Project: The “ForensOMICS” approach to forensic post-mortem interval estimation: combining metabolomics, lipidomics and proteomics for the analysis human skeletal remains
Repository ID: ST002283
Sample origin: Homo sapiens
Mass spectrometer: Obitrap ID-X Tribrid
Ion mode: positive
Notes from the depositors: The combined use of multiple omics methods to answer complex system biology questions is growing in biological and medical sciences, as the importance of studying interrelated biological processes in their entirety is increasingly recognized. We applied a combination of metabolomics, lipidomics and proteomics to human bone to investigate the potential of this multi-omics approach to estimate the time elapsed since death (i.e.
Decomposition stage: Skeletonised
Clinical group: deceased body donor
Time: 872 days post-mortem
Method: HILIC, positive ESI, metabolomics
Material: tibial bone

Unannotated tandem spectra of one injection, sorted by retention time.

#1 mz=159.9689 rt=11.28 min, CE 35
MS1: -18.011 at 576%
{"mz": [92.0524, 93.0361, 73.7359, 56.5720, 64.3415, 52.6661, 135.2705, 60.7049, 52.7441],
 "intensity": [100, 67, 55, 55, 48, 48, 47, 44, 40]}

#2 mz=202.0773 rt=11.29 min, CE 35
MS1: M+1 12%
{"mz": [202.0772, 130.0175, 135.9994, 72.0660],
 "intensity": [100, 3, 3, 3]}

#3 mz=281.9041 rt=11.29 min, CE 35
{"mz": [90.9764, 99.0630, 87.0437],
 "intensity": [100, 65, 55]}

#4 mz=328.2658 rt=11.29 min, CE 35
{"mz": [93.0363, 98.9838, 75.0257, 117.0725, 133.0855, 283.1743, 304.2305, 233.0242, 215.9515, 63.9598],
 "intensity": [100, 73, 66, 65, 48, 44, 27, 22, 22, 18]}

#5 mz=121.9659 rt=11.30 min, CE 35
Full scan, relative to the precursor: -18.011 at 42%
{"mz": [94.0648, 93.0569, 55.0544, 105.9564, 62.9287],
 "intensity": [100, 82, 63, 59, 54]}

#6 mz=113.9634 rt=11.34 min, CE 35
{"mz": [56.9578, 107.0817],
 "intensity": [100, 83]}

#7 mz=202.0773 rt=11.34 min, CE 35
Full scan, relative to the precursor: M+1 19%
{"mz": [202.0772, 102.0909, 165.9163],
 "intensity": [100, 5, 3]}

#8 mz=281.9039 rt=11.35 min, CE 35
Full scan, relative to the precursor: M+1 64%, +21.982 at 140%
{"mz": [90.9764, 220.8991, 103.0795, 84.8800, 209.1243, 101.0699, 57.0700, 81.9915],
 "intensity": [100, 81, 72, 71, 69, 63, 62, 60]}

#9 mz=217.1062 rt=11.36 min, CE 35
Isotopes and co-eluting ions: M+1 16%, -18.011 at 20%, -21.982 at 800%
{"mz": [80.9476, 155.0696, 217.1041, 111.0438, 83.0489, 173.0798, 68.9900, 129.0545, 88.8796, 208.7946, 64.0708, 65.9759, 210.1868],
 "intensity": [100, 95, 83, 78, 77, 48, 46, 44, 44, 43, 42, 42, 40]}

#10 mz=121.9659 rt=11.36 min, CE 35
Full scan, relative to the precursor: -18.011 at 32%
{"mz": [93.0569, 81.0065],
 "intensity": [100, 65]}

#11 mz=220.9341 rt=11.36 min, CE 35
{"mz": [90.9763, 58.0649, 117.0694, 123.8305],
 "intensity": [100, 54, 35, 20]}

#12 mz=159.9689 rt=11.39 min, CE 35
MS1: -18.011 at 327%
{"mz": [84.0805, 92.0523, 136.0420, 93.0362, 75.0259, 136.9397, 67.0306, 147.1877, 68.0426, 50.0072, 78.9186, 58.0805, 117.0015],
 "intensity": [100, 51, 44, 43, 41, 30, 29, 29, 28, 27, 25, 24, 24]}

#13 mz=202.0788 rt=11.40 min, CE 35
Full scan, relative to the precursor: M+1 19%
{"mz": [202.0771, 194.0815, 138.1081, 59.0890],
 "intensity": [100, 4, 4, 3]}

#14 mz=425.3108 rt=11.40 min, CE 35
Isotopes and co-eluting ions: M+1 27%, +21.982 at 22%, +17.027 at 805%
{"mz": [90.9763, 181.9953, 71.9810, 89.0595],
 "intensity": [100, 84, 84, 78]}

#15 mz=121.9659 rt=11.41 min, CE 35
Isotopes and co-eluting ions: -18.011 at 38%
{"mz": [93.0567, 80.0490, 94.0645, 66.0128, 110.8678, 90.0673, 56.8974],
 "intensity": [100, 64, 63, 55, 51, 47, 47]}

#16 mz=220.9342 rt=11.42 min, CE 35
{"mz": [90.9762, 117.0694, 58.0649, 94.9219],
 "intensity": [100, 56, 41, 23]}

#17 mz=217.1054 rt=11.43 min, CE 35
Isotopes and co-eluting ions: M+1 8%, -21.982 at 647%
{"mz": [80.9475, 155.0696, 217.1057, 98.9839, 123.9166, 114.9464],
 "intensity": [100, 90, 88, 62, 56, 49]}

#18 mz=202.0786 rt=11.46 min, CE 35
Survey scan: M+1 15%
{"mz": [202.0771, 75.0033, 54.9717, 109.8597],
 "intensity": [100, 4, 4, 3]}

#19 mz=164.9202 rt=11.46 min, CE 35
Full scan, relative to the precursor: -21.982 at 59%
{"mz": [128.6391, 72.4002, 68.6265, 114.6411, 108.5444, 124.3328, 89.2665],
 "intensity": [100, 99, 97, 95, 93, 90, 85]}

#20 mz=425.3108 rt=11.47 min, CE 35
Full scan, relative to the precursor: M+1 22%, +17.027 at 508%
{"mz": [90.9762, 88.9507, 165.0840, 385.0038, 288.9225, 358.0423],
 "intensity": [100, 77, 73, 69, 66, 63]}

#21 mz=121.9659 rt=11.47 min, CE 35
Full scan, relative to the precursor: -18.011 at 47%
{"mz": [93.0570, 77.9016, 99.1321, 68.9963],
 "intensity": [100, 53, 49, 42]}

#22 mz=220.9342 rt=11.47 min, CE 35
{"mz": [90.9763, 164.1906, 199.1978, 141.0723],
 "intensity": [100, 35, 33, 32]}

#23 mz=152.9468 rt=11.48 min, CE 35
{"mz": [83.4921, 54.0879, 77.8154, 88.7209, 85.2541, 67.8081, 68.1994, 92.9788, 62.8086, 65.3875, 88.2676],
 "intensity": [100, 96, 93, 91, 89, 88, 85, 82, 81, 80, 79]}

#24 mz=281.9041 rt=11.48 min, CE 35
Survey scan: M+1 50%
{"mz": [90.9761, 235.8799, 67.0897],
 "intensity": [100, 69, 59]}

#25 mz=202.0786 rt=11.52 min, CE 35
{"mz": [202.0771, 102.0907, 145.1043, 69.0703],
 "intensity": [100, 4, 4, 3]}

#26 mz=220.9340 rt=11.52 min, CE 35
{"mz": [90.9763, 173.4581, 202.3363, 163.2448, 100.3618, 72.8384, 75.8120, 63.9474, 55.1609, 78.6334, 99.1494, 204.8783, 124.1832, 85.4073, 77.6568, 59.1991, 96.5596],
 "intensity": [100, 51, 17, 17, 16, 16, 15, 15, 15, 15, 14, 14, 14, 14, 14, 14, 14]}

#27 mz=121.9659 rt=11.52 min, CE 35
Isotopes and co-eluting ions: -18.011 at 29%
{"mz": [94.0646, 93.0570],
 "intensity": [100, 93]}

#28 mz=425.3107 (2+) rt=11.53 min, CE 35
{"mz": [173.4607, 288.9224, 712.1878, 427.5332, 723.9008, 583.9615, 224.2720, 188.0359, 467.0253, 220.9337, 253.4457, 150.2696, 412.3579, 183.0659, 166.9618, 136.5153, 133.9219, 117.6873, 127.2168, 90.9762, 111.1177, 90.5488, 97.1103, 93.8789, 102.5667],
 "intensity": [100, 45, 29, 28, 28, 26, 26, 25, 24, 24, 22, 21, 20, 20, 20, 19, 19, 17, 16, 16, 15, 14, 14, 13, 13]}

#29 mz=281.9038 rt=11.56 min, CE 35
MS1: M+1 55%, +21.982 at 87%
{"mz": [90.9763, 87.0436, 134.0955, 101.1101, 144.8761, 133.8613, 98.9931, 123.9059, 139.0174, 143.0770],
 "intensity": [100, 93, 69, 52, 52, 49, 48, 47, 47, 44]}

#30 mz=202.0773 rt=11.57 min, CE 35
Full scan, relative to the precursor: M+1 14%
{"mz": [202.0771, 61.0219, 137.8489, 102.9650, 99.0565, 135.8944],
 "intensity": [100, 3, 3, 3, 3, 3]}
